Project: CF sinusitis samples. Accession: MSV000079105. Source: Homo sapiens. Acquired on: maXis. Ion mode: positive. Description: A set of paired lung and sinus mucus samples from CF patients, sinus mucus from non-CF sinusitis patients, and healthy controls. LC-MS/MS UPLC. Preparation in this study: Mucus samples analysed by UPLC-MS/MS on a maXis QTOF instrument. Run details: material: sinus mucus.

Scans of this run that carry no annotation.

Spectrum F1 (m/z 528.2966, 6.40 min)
133.0871 = 999
135.0041 = 460
140.1535 = 418
155.0948 = 412
177.1139 = 388
188.1059 = 751
199.1266 = 400
206.7871 = 424
353.2139 = 400
420.8032 = 497
469.2599 = 424
483.9361 = 412
522.5609 = 515
528.3005 = 460

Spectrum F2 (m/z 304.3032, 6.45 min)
91.0513 = 602
109.1006 = 437
113.9915 = 377
136.9349 = 370
144.9340 = 470
182.9691 = 410
184.0701 = 602
185.0749 = 390
212.2384 = 999
248.9104 = 470
258.9024 = 437
269.9176 = 390
277.9048 = 404
280.9555 = 483

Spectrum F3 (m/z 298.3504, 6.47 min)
140.9212 = 242
158.1958 = 592
169.0106 = 304
184.0733 = 327
186.2233 = 353
186.9266 = 265
191.9469 = 238
200.8941 = 238
206.8844 = 234
221.9366 = 258
234.9296 = 254
269.9275 = 288
278.9196 = 261
298.3476 = 999

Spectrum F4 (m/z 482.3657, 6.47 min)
104.1089 = 609
166.0893 = 243
213.0643 = 227
313.2820 = 374
331.6502 = 259
339.2903 = 318
353.1989 = 235
358.8278 = 267
363.3052 = 251
399.1417 = 243
432.8044 = 247
434.2423 = 259
480.3490 = 768
482.3662 = 999

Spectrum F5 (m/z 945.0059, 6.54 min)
140.1417 = 485
246.9049 = 614
271.1517 = 928
274.0927 = 942
353.2214 = 999
575.1097 = 585
715.7040 = 485
738.7325 = 514
759.8033 = 557
782.3056 = 913
785.8499 = 700
789.7041 = 757
797.8906 = 514
887.5049 = 485

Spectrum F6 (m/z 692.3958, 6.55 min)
117.0976 = 552
131.0652 = 434
133.0871 = 408
144.0775 = 493
166.0944 = 440
177.1158 = 434
208.1229 = 394
265.1423 = 421
397.2910 = 460
532.2731 = 440
538.7761 = 394
561.2956 = 440
670.7358 = 506
692.4056 = 999

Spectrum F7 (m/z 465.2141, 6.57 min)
207.0476 = 480
232.9267 = 337
292.3108 = 624
292.8443 = 359
352.8710 = 397
365.1530 = 453
372.9044 = 348
383.1564 = 773
401.1619 = 646
404.8077 = 342
419.1910 = 999
420.1900 = 353
426.2628 = 386
437.1876 = 453

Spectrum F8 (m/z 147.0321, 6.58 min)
104.0064 = 408
106.0048 = 686
115.9697 = 442
120.9274 = 421
124.0141 = 360
124.9789 = 442
133.9608 = 374
133.9776 = 482
134.0996 = 462
134.9417 = 380
135.1082 = 442
136.1094 = 380
137.0094 = 415
138.9545 = 999

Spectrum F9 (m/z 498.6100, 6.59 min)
125.0635 = 627
144.0764 = 744
166.0944 = 872
177.1131 = 999
211.7649 = 765
232.1316 = 712
253.1007 = 755
317.9142 = 723
339.3819 = 659
375.2138 = 648
382.8544 = 659
408.4999 = 638
417.3199 = 638
440.0302 = 680

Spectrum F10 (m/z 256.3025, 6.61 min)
134.9440 = 487
136.9349 = 504
158.9327 = 999
161.0119 = 555
173.9360 = 538
176.9119 = 512
199.9127 = 999
199.9390 = 521
200.9252 = 478
208.9592 = 555
221.9246 = 504
222.9963 = 478
234.9438 = 640
235.9478 = 785

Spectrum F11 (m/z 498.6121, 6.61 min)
124.0804 = 714
146.0984 = 809
190.0655 = 690
366.8721 = 701
377.1477 = 844
399.3843 = 701
410.8846 = 690
417.8770 = 939
422.8223 = 725
432.8003 = 701
436.8049 = 666
446.4786 = 868
475.3237 = 701
496.3565 = 999

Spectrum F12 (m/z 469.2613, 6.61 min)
133.0894 = 999
144.0788 = 517
159.0983 = 526
177.1105 = 508
235.1279 = 508
262.9304 = 570
337.8804 = 535
339.1639 = 500
358.3906 = 508
359.3218 = 596
395.0055 = 526
407.8606 = 675
413.2803 = 517
467.7523 = 543
